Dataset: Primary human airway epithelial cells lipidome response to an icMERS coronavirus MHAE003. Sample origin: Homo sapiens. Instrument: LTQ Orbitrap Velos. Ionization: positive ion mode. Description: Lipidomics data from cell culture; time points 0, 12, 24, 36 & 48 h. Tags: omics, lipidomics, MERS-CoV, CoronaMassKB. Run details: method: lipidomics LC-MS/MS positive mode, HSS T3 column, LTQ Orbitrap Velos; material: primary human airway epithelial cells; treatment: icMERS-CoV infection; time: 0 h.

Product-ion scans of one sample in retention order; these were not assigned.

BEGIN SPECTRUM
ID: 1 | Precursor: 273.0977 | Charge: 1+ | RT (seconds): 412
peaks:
(149.0590 22) (203.0460 123) (213.0203 1000) (213.8569 27)
(215.1225 47) (227.1564 31) (228.2467 61) (229.1660 28)
(231.1970 47) (237.1538 22) (245.1440 58) (255.1369 207)
(256.1210 28)
END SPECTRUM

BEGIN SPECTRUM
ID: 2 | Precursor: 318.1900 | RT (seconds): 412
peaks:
(95.0862 129) (97.0647 383) (99.0439 221) (106.9070 141)
(107.0489 276) (111.0803 183) (113.0597 1000) (123.0801 188)
(153.0911 165) (171.1008 336) (234.1245 141) (237.1842 237)
(300.1603 363) (301.1469 209)
END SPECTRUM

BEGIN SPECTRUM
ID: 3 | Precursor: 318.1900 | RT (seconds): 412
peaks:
(97.0879 122) (111.0909 128) (113.1030 223) (167.1690 97)
(169.1600 91) (171.1118 1000) (235.2126 84) (237.2761 363)
(255.3073 99) (273.2767 89) (276.2111 58) (286.2422 71)
(300.3586 543) (301.2364 316)
END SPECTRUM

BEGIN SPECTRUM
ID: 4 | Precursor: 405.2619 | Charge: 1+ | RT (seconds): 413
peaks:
(99.0256 80) (123.1053 88) (276.1728 139) (304.2063 803)
(318.2877 86) (343.3326 219) (360.2567 561) (361.2668 1000)
(370.3152 85) (374.3139 78) (378.3997 656) (387.3820 70)
(388.3176 564) (389.2549 408)
END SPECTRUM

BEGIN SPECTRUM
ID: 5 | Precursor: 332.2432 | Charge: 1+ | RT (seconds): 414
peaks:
(123.0801 20) (149.0596 34) (195.0989 21) (249.1343 215)
(259.1183 170) (277.1284 77) (297.2035 51) (315.1812 1000)
END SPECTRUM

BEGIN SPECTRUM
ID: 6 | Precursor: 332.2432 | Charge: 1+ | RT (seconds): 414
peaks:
(149.1243 26) (235.1895 28) (249.1715 50) (270.2946 31)
(271.2865 29) (273.1749 41) (275.2434 72) (277.2642 29)
(287.3122 46) (291.3412 47) (297.2436 338) (301.1556 75)
(315.2209 1000) (315.9363 113)
END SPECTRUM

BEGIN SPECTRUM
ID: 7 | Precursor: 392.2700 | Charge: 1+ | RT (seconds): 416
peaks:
(95.0856 49) (97.0649 126) (99.0438 77) (99.0800 31)
(101.0599 47) (111.0801 29) (113.0596 116) (115.0752 33)
(116.1068 164) (123.0802 38) (140.1418 35) (149.0230 37)
(292.2016 1000) (374.2428 68)
END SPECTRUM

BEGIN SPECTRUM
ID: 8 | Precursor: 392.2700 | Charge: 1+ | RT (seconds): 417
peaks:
(97.0630 79) (99.0349 121) (113.0121 77) (116.1518 70)
(123.1560 74) (157.0594 124) (171.1646 69) (292.2648 1000)
(295.1597 208) (318.2565 75) (329.2721 173) (347.2924 110)
(374.2870 382) (375.2466 77)
END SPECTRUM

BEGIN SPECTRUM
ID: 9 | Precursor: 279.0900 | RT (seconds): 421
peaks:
(109.1080 43) (122.9671 111) (149.1061 102) (164.1308 102)
(193.0854 79) (195.1746 37) (205.0480 310) (219.2063 82)
(221.1510 218) (233.2360 61) (243.2434 119) (247.2296 64)
(260.2905 38) (261.2210 1000)
END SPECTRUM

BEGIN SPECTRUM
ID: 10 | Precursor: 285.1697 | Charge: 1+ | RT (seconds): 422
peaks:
(123.1157 155) (127.1500 84) (149.0737 92) (167.1024 213)
(209.1443 95) (211.1460 92) (225.1908 219) (229.1615 135)
(239.2396 120) (243.1551 187) (249.1085 135) (257.2595 92)
(267.2527 1000) (268.2241 248)
END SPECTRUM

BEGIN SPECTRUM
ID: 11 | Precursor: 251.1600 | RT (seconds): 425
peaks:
(113.0541 52) (123.0775 608) (154.1985 76) (175.1255 102)
(181.1535 51) (187.1882 163) (191.1267 250) (193.1436 145)
(195.1665 97) (205.1763 116) (209.1987 88) (215.1633 257)
(233.1777 1000) (234.1531 51)
END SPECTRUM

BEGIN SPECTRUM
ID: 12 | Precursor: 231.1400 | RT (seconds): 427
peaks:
(109.0806 328) (123.0761 69) (135.0571 359) (138.1190 92)
(149.0621 242) (171.1704 86) (173.1359 246) (175.0886 767)
(185.2122 159) (187.0923 373) (189.1157 672) (189.7705 85)
(203.1712 1000) (213.1996 585)
END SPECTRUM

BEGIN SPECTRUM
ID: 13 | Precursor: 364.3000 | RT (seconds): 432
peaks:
(106.9060 124) (157.0496 385) (185.0437 148) (203.0909 396)
(213.0760 360) (273.0978 145) (277.1275 147) (277.1910 1000)
(280.1669 206) (318.1805 392) (319.2016 420) (336.1915 257)
(346.1457 204) (346.2030 596)
END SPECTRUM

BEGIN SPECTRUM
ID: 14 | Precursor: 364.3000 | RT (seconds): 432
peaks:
(273.1744 57) (277.2115 86) (319.1213 1000) (332.2504 25)
(336.2994 20) (346.2129 134) (347.2587 45)
END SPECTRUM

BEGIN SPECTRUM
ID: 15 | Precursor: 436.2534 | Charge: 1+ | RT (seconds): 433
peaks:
(99.0542 58) (113.0515 40) (123.0358 60) (157.0363 33)
(160.0885 63) (277.2134 48) (372.2213 160) (373.2253 1000)
(378.3148 40) (390.3214 185) (391.2845 512) (404.1910 54)
(418.3506 353) (419.2614 116)
END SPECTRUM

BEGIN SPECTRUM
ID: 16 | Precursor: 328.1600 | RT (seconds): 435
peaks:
(135.0700 108) (179.1116 438) (193.1901 101) (245.1367 643)
(247.3013 88) (254.2750 173) (256.1983 544) (265.2809 264)
(283.2603 702) (284.2286 309) (293.2649 352) (296.2254 173)
(310.3217 1000) (311.2685 881)
END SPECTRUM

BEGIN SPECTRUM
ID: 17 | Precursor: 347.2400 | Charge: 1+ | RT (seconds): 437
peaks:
(225.1398 80) (229.1653 68) (235.1783 67) (259.3243 56)
(271.3027 56) (287.1088 106) (289.1585 101) (301.2603 177)
(302.2442 97) (305.2694 68) (311.2225 128) (315.1713 165)
(329.2094 1000) (330.2607 157)
END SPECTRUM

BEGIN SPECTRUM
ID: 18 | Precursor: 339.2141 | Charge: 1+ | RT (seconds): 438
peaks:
(239.1649 22) (251.1761 42) (263.1599 1000) (263.7711 65)
(279.2310 42) (281.2467 25) (293.1984 77) (303.2680 60)
(307.1750 98) (309.2581 122) (321.2529 252) (322.2272 30)
END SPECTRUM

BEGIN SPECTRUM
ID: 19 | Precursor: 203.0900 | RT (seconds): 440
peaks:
(109.1413 54) (121.1065 32) (123.1117 29) (133.0765 132)
(143.0355 132) (145.0360 60) (147.0705 191) (157.0227 616)
(161.0454 187) (162.0466 44) (175.0923 385) (184.2036 70)
(185.0889 1000) (186.0895 23)
END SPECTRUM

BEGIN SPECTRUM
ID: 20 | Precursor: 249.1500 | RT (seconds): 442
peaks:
(99.0977 34) (127.0564 260) (135.0897 61) (149.0506 102)
(175.1392 69) (187.1920 59) (189.1310 108) (191.1571 53)
(203.1779 448) (207.1516 73) (213.2002 36) (217.1171 57)
(221.1531 51) (231.1741 1000)
END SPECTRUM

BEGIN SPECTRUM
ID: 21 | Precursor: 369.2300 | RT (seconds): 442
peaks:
(105.0698 1000) (119.0490 48) (157.1011 35) (185.0961 34)
(193.0832 25) (197.1145 33) (309.1674 37) (309.2031 59)
END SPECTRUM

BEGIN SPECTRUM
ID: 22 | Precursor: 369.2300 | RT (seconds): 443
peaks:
(105.0596 1000) (197.0816 106) (233.1319 74) (237.0853 78)
(249.0659 252) (277.1308 73) (281.1476 76) (295.1626 151)
(309.1685 470) (311.1380 75) (333.2353 73) (337.1156 135)
(351.2144 517) (352.2563 130)
END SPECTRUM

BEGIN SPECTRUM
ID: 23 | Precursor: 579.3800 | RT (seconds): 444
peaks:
(215.0443 160) (255.1507 76) (273.1460 146) (388.3223 64)
(485.2254 154) (503.2786 1000) (515.3091 98) (519.3265 80)
(520.6842 114) (521.3864 514) (543.2227 67) (547.3546 932)
(561.3871 229) (562.3493 70)
END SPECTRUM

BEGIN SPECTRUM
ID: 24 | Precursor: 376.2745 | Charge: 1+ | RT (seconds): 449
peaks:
(97.1046 44) (141.0382 42) (293.1911 63) (295.1585 548)
(302.3161 41) (313.1516 1000) (318.3036 35) (320.2396 175)
(330.2365 43) (331.2884 103) (341.1272 32) (344.2310 48)
(358.2784 346) (359.1888 190)
END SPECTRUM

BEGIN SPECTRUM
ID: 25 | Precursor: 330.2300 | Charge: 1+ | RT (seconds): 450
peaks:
(116.1238 1000) (123.1263 215) (225.1135 121) (255.1716 96)
(256.2056 164) (257.2665 93) (267.1744 512) (270.2484 142)
(285.2229 521) (294.2649 148) (295.2423 268) (298.2020 131)
(312.2324 798) (313.2085 654)
END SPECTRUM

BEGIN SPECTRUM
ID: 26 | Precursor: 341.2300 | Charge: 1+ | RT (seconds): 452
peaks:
(235.2182 36) (239.1143 39) (240.1377 29) (253.2404 76)
(277.1999 110) (281.1629 48) (295.1823 44) (305.2363 110)
(309.1870 1000) (309.8458 38) (323.2168 312)
END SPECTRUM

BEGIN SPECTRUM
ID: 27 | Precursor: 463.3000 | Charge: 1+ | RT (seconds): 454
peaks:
(171.0887 94) (334.7548 134) (387.1843 160) (390.3401 93)
(400.3797 164) (403.2033 140) (405.2854 830) (417.4265 100)
(418.3123 268) (427.2781 114) (431.1953 189) (445.3387 673)
(446.1887 599) (454.3892 1000)
END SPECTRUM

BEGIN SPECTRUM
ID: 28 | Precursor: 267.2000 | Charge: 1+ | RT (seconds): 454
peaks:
(121.0273 88) (123.1160 81) (139.0087 86) (140.0990 62)
(169.0285 114) (193.0552 90) (195.1530 65) (203.1879 68)
(209.0941 191) (211.0538 85) (221.1016 79) (231.1637 149)
(249.1192 1000) (250.2361 56)
END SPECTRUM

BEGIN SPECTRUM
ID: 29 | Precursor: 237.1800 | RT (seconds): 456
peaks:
(109.1118 78) (113.0631 90) (114.0505 42) (149.0642 30)
(161.1534 30) (175.1576 37) (177.1388 167) (179.1269 82)
(181.1785 40) (191.1370 74) (195.0784 151) (201.1867 62)
(219.1610 1000) (219.8095 65)
END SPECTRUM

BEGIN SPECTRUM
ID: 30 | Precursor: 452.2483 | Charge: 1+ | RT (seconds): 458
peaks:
(99.0445 39) (113.0275 62) (341.0896 82) (381.3411 61)
(388.2961 292) (389.2873 1000) (389.8878 51) (394.3364 59)
(406.3132 111) (407.2923 426) (420.3159 45) (433.4166 39)
(434.3536 264) (435.2954 182)
END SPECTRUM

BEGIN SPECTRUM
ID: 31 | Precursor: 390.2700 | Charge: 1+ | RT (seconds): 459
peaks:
(169.2086 90) (219.2090 37) (260.2250 87) (306.2879 38)
(307.2603 111) (316.2605 70) (327.3239 139) (345.2401 91)
(355.2218 52) (358.3143 52) (360.3033 58) (371.4529 48)
(372.2910 1000) (373.2373 140)
END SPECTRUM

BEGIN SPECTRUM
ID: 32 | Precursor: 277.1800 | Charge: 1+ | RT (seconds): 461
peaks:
(123.0802 28) (137.0959 35) (149.0232 192) (149.0596 200)
(189.0907 24) (217.1215 25) (231.1379 24) (233.1509 48)
(245.1507 1000) (259.1319 75) (259.2050 25)
END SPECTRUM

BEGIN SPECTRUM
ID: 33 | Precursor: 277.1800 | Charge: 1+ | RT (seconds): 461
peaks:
(149.0181 256) (155.0599 77) (189.0769 57) (203.0944 164)
(205.1305 89) (217.0549 141) (219.1073 63) (221.1364 45)
(231.1243 92) (235.1606 88) (241.2640 56) (245.1372 1000)
(249.1249 78) (259.1693 644)
END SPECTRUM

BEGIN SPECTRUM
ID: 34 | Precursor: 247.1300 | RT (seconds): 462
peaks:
(125.0596 34) (135.0802 36) (147.0803 120) (149.0596 135)
(163.1116 29) (173.0958 63) (189.1273 47) (191.1065 39)
(201.1272 247) (203.1428 39) (219.1378 70) (229.1222 222)
(229.1584 60) (247.1328 1000)
END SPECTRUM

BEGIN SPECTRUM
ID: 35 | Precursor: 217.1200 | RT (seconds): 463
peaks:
(147.0385 118) (149.1132 183) (155.0525 105) (157.1072 147)
(158.0464 156) (159.1291 167) (161.0562 143) (171.0990 97)
(173.0742 188) (175.1003 321) (175.9981 117) (189.0997 582)
(199.1392 1000) (199.8669 107)
END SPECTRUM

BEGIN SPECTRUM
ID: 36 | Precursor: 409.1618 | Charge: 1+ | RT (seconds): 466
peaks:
(210.2289 24) (306.2018 39) (307.3401 42) (308.2214 1000)
(309.2161 586) (338.2679 28) (349.2636 53) (351.2761 34)
(363.2346 59) (364.2451 289) (377.2637 40) (390.2823 264)
(391.2832 282) (392.3302 49)
END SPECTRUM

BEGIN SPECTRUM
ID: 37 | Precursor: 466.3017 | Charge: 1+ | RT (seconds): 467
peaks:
(336.2920 46) (390.2440 49) (402.3453 57) (403.3085 316)
(406.3676 76) (407.4420 74) (408.2931 1000) (420.3702 70)
(421.2440 136) (431.3790 69) (434.2560 92) (448.3425 307)
(449.3079 264) (457.2211 58)
END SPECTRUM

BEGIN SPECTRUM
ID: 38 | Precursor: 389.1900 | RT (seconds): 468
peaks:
(105.0765 1000) (106.0897 599) (107.0732 143) (127.0019 158)
(128.0428 123) (140.1789 92) (264.2131 137) (265.1055 164)
(267.1449 94) (281.1739 88) (282.1386 301) (283.1492 465)
(357.2268 80) (371.3047 294)
END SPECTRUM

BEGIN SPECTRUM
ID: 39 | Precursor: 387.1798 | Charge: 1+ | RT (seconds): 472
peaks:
(97.0264 36) (105.0543 1000) (109.0437 22) (119.0108 75)
(127.0094 169) (136.9772 37) (145.0465 40) (203.1002 26)
(233.0674 59) (245.0673 43) (263.0583 173) (265.1050 100)
(281.1049 519) (369.1860 38)
END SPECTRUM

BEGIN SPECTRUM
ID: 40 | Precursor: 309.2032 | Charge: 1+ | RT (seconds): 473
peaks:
(149.1295 37) (177.1138 39) (179.2202 37) (181.1458 37)
(233.1830 1000) (249.2859 85) (251.2446 125) (253.2261 58)
(267.2127 46) (277.2052 671) (277.9823 39) (279.3158 127)
(291.2365 687) (293.3047 45)
END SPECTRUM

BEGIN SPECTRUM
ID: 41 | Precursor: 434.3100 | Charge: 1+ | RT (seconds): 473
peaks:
(100.9326 40) (105.0698 782) (106.0729 420) (121.0645 257)
(122.0680 130) (254.2840 41) (283.8681 54) (321.0331 47)
(361.9138 49) (376.2592 1000) (434.3123 495)
END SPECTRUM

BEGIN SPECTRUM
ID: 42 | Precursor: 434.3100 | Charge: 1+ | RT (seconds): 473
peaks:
(268.2030 24) (269.2459 29) (283.1515 29) (370.0577 24)
(371.2451 101) (376.2542 221) (377.1867 42) (387.4040 30)
(388.2224 200) (389.2291 1000) (390.2705 21) (402.3751 32)
(416.2980 100) (417.2792 41)
END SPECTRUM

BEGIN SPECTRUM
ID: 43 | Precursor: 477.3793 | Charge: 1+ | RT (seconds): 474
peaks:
(102.1055 1000) (364.3300 142) (365.4210 46) (376.3210 577)
(377.3099 377) (378.2828 92) (419.3610 29) (459.3189 24)
END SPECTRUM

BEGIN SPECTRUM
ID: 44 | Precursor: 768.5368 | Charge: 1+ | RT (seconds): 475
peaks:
(309.6923 468) (323.2098 404) (385.3210 507) (577.0183 713)
(589.1177 380) (602.2892 385) (649.3856 385) (655.6437 708)
(659.0010 667) (670.9614 863) (724.1794 463) (736.6064 405)
(750.4775 632) (751.6321 1000)
END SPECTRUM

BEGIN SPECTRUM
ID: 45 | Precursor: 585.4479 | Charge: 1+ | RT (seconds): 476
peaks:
(138.1549 356) (153.1318 50) (210.1832 1000) (210.8206 115)
END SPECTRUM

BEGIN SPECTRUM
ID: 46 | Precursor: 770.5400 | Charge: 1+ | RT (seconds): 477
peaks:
(171.1067 539) (395.3762 358) (400.9944 346) (545.3982 326)
(570.2934 825) (620.3858 281) (689.5669 589) (718.5349 320)
(732.5590 313) (738.5388 489) (740.3159 594) (752.5969 471)
(753.4446 1000) (762.3772 534)
END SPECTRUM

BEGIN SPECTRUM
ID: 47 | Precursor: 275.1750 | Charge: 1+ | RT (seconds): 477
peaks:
(137.0991 61) (149.0878 60) (153.1821 51) (177.1720 46)
(189.0388 70) (215.1425 93) (217.2201 152) (218.1377 83)
(219.1593 1000) (229.1697 110) (233.1010 231) (247.1983 130)
(257.1963 627) (258.2405 64)
END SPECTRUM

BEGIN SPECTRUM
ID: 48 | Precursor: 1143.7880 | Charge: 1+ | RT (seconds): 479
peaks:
(227.1558 331) (278.9715 335) (287.7229 1000) (462.5140 548)
(567.2959 365) (884.6046 613) (898.1083 350) (920.7190 723)
(1032.9873 723) (1076.6589 670) (1080.4498 478) (1107.4438 465)
(1135.4388 526) (1142.0685 368)
END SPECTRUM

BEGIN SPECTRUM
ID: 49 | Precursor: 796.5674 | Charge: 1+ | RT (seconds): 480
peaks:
(513.5243 391) (544.8276 567) (605.3802 756) (643.7775 624)
(655.5867 599) (657.2301 382) (659.4143 385) (678.9529 562)
(725.8760 398) (764.4865 746) (765.2397 531) (778.4348 760)
(779.5481 1000) (791.2179 627)
END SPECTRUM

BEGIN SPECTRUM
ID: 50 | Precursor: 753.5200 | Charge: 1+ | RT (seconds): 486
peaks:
(91.9227 27) (93.0485 29) (127.0546 31) (188.0721 40)
(270.0763 32) (283.1665 36) (320.6931 28) (376.2588 588)
(377.2622 1000) (378.2649 526) (438.0398 35) (582.3577 32)
(657.7053 36) (712.1386 30)
END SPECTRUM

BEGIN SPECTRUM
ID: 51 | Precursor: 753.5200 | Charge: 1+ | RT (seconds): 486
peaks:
(376.2773 582) (377.2860 1000) (378.2729 616)
END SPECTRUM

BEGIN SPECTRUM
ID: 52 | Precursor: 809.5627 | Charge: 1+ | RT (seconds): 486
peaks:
(376.3458 403) (433.3299 333) (434.2518 1000) (464.0690 162)
(527.4351 247) (595.5731 181) (624.7474 198) (746.3767 175)
(749.5260 371) (765.5698 222) (774.6473 180) (777.4381 589)
(780.7909 193) (791.5225 401)
END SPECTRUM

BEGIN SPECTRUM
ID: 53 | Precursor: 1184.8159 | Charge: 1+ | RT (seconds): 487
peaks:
(331.1596 288) (376.3098 374) (598.3459 215) (804.3574 318)
(821.1046 281) (933.4474 342) (1032.7344 220) (1100.5569 293)
(1134.0590 799) (1146.9990 291) (1153.4302 700) (1166.7312 1000)
(1167.9700 220) (1178.3546 302)
END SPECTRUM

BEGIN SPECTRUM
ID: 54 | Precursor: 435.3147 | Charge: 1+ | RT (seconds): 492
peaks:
(96.0358 56) (98.9551 54) (140.9890 56) (209.8815 49)
(258.1761 49) (267.0735 57) (271.7230 55) (291.1929 56)
(293.9452 50) (303.7993 54) (327.9846 51) (376.2582 282)
(377.2625 1000) (378.2645 120)
END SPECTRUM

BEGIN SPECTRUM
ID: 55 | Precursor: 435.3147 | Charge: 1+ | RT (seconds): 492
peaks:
(334.2578 31) (376.3400 171) (377.3185 1000) (378.2631 116)
(391.3943 39) (418.3337 99) (419.3518 88)
END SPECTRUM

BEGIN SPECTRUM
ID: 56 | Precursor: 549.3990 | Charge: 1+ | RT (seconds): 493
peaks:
(98.0965 103) (156.1383 1000) (174.1488 424) (376.2595 81)
END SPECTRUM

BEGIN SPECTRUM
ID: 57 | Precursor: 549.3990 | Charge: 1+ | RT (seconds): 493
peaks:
(156.1276 106) (174.1178 219) (376.3156 561) (531.4646 1000)
END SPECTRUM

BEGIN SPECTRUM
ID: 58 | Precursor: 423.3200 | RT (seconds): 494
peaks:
(377.2629 161) (378.2648 1000) (423.3213 201)
END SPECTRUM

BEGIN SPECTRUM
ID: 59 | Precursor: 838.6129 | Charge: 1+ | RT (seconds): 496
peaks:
(208.0069 529) (576.4604 157) (631.7900 838) (653.7275 823)
(740.6937 292) (751.6691 1000) (753.3774 216) (759.2291 172)
(806.9940 283) (807.6445 196) (809.5635 259) (820.3048 399)
(821.3506 540) (829.5756 195)
END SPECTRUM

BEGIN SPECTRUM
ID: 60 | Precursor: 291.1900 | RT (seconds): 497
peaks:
(123.1302 91) (149.0926 233) (169.1409 89) (189.1759 92)
(209.1679 612) (218.1701 130) (231.1900 206) (233.1641 172)
(235.1760 108) (245.1767 229) (255.2702 182) (263.1932 114)
(273.2223 1000) (274.3087 382)
END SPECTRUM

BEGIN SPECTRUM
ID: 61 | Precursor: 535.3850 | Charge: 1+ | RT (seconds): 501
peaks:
(142.1109 77) (160.1205 135) (376.3304 796) (377.2195 25)
(503.3591 36) (517.4484 1000) (518.1184 47)
END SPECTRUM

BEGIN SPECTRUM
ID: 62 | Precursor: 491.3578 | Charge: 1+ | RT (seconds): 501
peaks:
(116.0854 260) (376.2992 1000) (377.1316 33) (433.3238 120)
END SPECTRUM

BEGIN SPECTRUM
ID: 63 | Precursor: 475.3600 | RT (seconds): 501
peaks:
(100.1121 691) (376.2594 1000) (475.3633 132)
END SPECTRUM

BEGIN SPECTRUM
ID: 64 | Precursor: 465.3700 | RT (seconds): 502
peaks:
(351.2411 36) (376.2834 465) (377.2453 1000) (378.2812 708)
(391.3000 31) (402.3501 161) (405.2112 66) (407.3312 32)
(419.3167 31) (420.3971 121) (429.3112 31) (433.2279 61)
(447.3339 157) (448.2758 57)
END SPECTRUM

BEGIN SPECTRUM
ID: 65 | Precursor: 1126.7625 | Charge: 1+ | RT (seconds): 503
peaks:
(525.3740 883) (844.2871 688) (862.2377 920) (962.4989 585)
(995.6860 879) (1032.8644 701) (1056.3124 628) (1066.5248 1000)
(1068.6575 569) (1078.6604 811) (1096.6713 570) (1109.8228 859)
(1111.9281 757) (1117.9153 648)
END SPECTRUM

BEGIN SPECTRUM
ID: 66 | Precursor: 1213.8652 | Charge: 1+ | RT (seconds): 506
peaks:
(446.4515 547) (568.5878 759) (699.3441 683) (760.2354 489)
(845.5084 618) (950.3995 961) (995.1036 1000) (1035.1849 500)
(1060.9668 517) (1103.9672 803) (1154.8575 815) (1172.3755 716)
(1196.6025 834) (1204.2130 725)
END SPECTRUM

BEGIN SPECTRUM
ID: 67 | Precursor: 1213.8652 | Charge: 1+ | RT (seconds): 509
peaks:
(278.2058 461) (447.4297 350) (905.8405 272) (937.4750 263)
(942.9789 312) (984.3651 366) (1014.7000 331) (1117.0692 272)
(1129.2637 1000) (1154.1251 341) (1160.3770 364) (1165.2236 758)
(1196.0190 689) (1198.0873 649)
END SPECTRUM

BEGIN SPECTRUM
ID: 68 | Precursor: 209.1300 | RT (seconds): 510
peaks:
(121.1405 64) (125.0871 94) (126.0689 411) (135.0565 107)
(139.0812 52) (151.0679 147) (153.1170 160) (163.1060 113)
(165.0966 56) (167.1857 88) (173.1967 48) (181.1107 179)
(191.1491 1000) (192.1526 85)
END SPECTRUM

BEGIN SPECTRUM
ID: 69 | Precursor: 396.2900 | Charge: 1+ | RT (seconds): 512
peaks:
(109.1020 219) (136.8458 220) (151.1748 240) (157.1469 175)
(268.1348 197) (376.1344 202) (376.2512 325) (379.2664 1000)
END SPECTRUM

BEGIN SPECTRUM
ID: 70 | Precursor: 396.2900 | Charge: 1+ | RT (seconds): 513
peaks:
(295.1754 27) (378.3051 111) (379.3164 1000) (380.0127 55)
END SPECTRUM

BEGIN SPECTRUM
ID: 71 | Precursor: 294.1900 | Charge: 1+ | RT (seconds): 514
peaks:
(192.1506 37) (209.1524 671) (210.1192 1000) (211.0763 232)
(219.1007 86) (275.1861 288) (276.2312 272) (277.2893 37)
END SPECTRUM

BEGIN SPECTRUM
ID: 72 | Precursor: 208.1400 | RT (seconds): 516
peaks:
(58.0795 25) (119.1008 25) (124.1348 92) (125.1628 126)
(150.0662 95) (152.1615 166) (163.1051 41) (171.9243 52)
(180.2036 1000) (181.1717 93) (185.1965 55) (190.2165 507)
(191.0964 104)
END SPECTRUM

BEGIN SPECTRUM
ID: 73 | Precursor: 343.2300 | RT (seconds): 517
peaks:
(240.2961 125) (243.2162 397) (258.2206 126) (260.1853 454)
(283.1772 191) (285.2997 110) (286.2115 323) (297.2659 102)
(299.3434 104) (311.2426 119) (315.3542 96) (325.2307 1000)
(326.3400 163) (328.3901 114)
END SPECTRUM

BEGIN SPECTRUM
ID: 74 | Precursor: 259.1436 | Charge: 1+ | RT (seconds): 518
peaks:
(149.0772 88) (175.1384 47) (185.0744 97) (187.1699 38)
(199.1765 68) (201.0573 113) (203.0710 867) (213.1201 70)
(215.1391 118) (217.0882 1000) (227.1992 87) (231.1299 121)
(241.1951 310) (242.1566 93)
END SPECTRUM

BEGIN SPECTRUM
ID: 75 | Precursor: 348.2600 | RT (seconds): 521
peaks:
(136.0619 25) (146.8861 5) (149.0590 7) (259.1425 8)
(264.1335 23) (292.2018 116) (302.1776 7) (306.1810 112)
(330.2068 7) (330.2448 6) (348.2641 1000)
END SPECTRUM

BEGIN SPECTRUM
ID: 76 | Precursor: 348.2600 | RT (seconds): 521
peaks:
(113.0345 36) (136.1721 37) (213.1611 143) (230.1538 52)
(264.2203 130) (265.2309 37) (288.2267 68) (292.2183 1000)
(293.0483 64) (306.2052 456) (313.2512 51) (316.3158 115)
(330.3136 442) (331.1506 220)
END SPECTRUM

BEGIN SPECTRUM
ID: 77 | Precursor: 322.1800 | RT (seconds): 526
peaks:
(219.1625 89) (238.1999 196) (248.1891 125) (250.2955 529)
(263.2149 89) (264.2878 68) (265.3217 97) (266.2707 242)
(277.3013 169) (290.3250 1000) (291.2589 171) (303.2599 316)
(304.2577 763) (305.2157 183)
END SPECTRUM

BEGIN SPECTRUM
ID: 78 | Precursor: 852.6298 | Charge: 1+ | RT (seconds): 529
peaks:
(477.2922 422) (530.3425 250) (567.3755 253) (667.6251 249)
(709.4510 249) (722.6974 320) (744.2950 320) (765.6531 780)
(794.5177 404) (817.4198 573) (820.5944 422) (821.5645 494)
(834.4681 1000) (835.3304 773)
END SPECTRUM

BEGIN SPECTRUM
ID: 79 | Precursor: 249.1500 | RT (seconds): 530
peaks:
(127.0931 1000) (135.1251 53) (149.1181 197) (151.1155 46)
(167.1069 56) (175.1516 53) (189.1813 174) (191.1728 63)
(203.1762 93) (207.1682 86) (217.1411 91) (221.1886 91)
(231.2136 813) (231.8929 69)
END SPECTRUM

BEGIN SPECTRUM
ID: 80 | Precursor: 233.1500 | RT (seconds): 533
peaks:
(135.0598 427) (149.0525 307) (159.1613 33) (161.1666 38)
(163.1475 46) (173.1805 59) (175.0700 59) (177.1019 107)
(187.1406 70) (189.1435 56) (191.1723 100) (205.1419 215)
(215.1358 1000) (215.9794 37)
END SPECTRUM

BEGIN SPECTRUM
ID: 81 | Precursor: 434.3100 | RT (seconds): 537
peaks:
(332.2343 84) (334.6893 1000) (353.3410 78) (363.4365 71)
(371.3152 133) (376.2846 367) (381.3559 463) (384.9344 83)
(389.3161 185) (398.2965 122) (399.3458 107) (402.2952 128)
(416.3007 673) (417.2372 439)
END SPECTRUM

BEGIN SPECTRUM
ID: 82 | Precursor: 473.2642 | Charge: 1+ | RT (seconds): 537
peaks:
(221.0715 172) (253.1783 313) (265.1964 324) (371.3091 173)
(374.2859 1000) (409.2360 198) (413.3274 243) (415.3621 199)
(417.2727 328) (428.2797 147) (441.2942 428) (455.4536 692)
(456.3491 250) (473.2599 281)
END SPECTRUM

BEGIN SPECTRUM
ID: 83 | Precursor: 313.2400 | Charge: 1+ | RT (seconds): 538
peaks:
(99.0568 191) (155.1235 82) (171.0626 105) (191.1398 115)
(207.2197 170) (225.1442 365) (240.1700 96) (249.2255 88)
(253.1884 99) (267.1997 228) (277.1812 165) (283.1528 351)
(295.1961 1000) (296.1501 93)
END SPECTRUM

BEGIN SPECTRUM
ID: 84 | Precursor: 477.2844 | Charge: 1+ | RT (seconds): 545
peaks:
(102.1131 413) (209.1312 1000) (309.2711 56) (364.3959 42)
(376.3329 232) (377.3155 249) (378.3307 57) (390.3155 138)
(419.4048 52) (432.3724 56) (445.2641 90) (458.4021 55)
(459.3932 230) (460.3639 72)
END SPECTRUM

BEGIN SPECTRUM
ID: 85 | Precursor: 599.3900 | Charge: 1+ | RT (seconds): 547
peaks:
(138.0652 47) (184.1102 60) (210.1603 130) (216.1013 677)
(224.2444 51) (298.2045 1000) (302.1872 310) (385.3293 890)
(416.2368 558) (424.4382 52) (467.3883 948) (538.5381 46)
(567.2760 70) (581.4066 113)
END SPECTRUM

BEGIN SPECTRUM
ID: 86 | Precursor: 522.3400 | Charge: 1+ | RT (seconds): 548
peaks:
(209.0842 619) (414.8723 48) (446.3709 48) (459.3756 136)
(462.2888 81) (463.4679 42) (464.4590 128) (477.3464 1000)
(478.2314 64) (487.3922 52) (490.4479 129) (503.5235 64)
(504.5272 311) (505.3238 198)
END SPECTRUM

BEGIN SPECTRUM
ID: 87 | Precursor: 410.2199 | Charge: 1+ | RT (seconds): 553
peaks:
(138.0925 126) (156.1006 146) (297.1945 152) (298.2950 154)
(309.2225 185) (327.1599 323) (336.2162 325) (349.3237 142)
(350.2978 140) (364.3637 129) (365.2947 228) (391.3181 485)
(392.2824 1000) (393.2332 416)
END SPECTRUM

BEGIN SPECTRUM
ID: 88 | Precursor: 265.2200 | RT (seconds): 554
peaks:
(109.0882 112) (123.0508 333) (125.1016 108) (127.0622 186)
(133.0951 99) (149.1088 103) (151.1227 363) (169.1292 90)
(187.1552 110) (189.1537 293) (205.1400 97) (207.2065 113)
(229.1582 353) (247.1901 1000)
END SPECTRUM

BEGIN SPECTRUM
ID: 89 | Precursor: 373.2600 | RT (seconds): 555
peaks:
(255.1960 76) (271.2015 81) (299.2831 96) (310.3261 80)
(313.1107 115) (316.3344 116) (317.2171 103) (328.2914 98)
(337.3270 102) (341.2805 84) (355.2868 1000) (356.2346 868)
(357.1943 138) (359.3418 76)
END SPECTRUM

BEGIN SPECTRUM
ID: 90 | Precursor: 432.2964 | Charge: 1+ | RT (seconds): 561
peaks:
(251.1334 85) (267.2153 159) (319.1264 115) (320.7628 141)
(344.1662 149) (369.1929 432) (372.3305 111) (374.2431 373)
(387.2155 501) (396.3688 115) (397.3098 158) (400.2203 83)
(414.2397 815) (415.2231 1000)
END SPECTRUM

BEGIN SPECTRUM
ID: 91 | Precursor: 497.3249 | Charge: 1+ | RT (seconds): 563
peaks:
(111.0802 42) (117.0502 33) (123.0818 41) (205.0680 32)
(232.1997 37) (281.7408 46) (294.1589 33) (334.0082 35)
(410.2206 1000) (434.2482 38) (440.2090 49)
END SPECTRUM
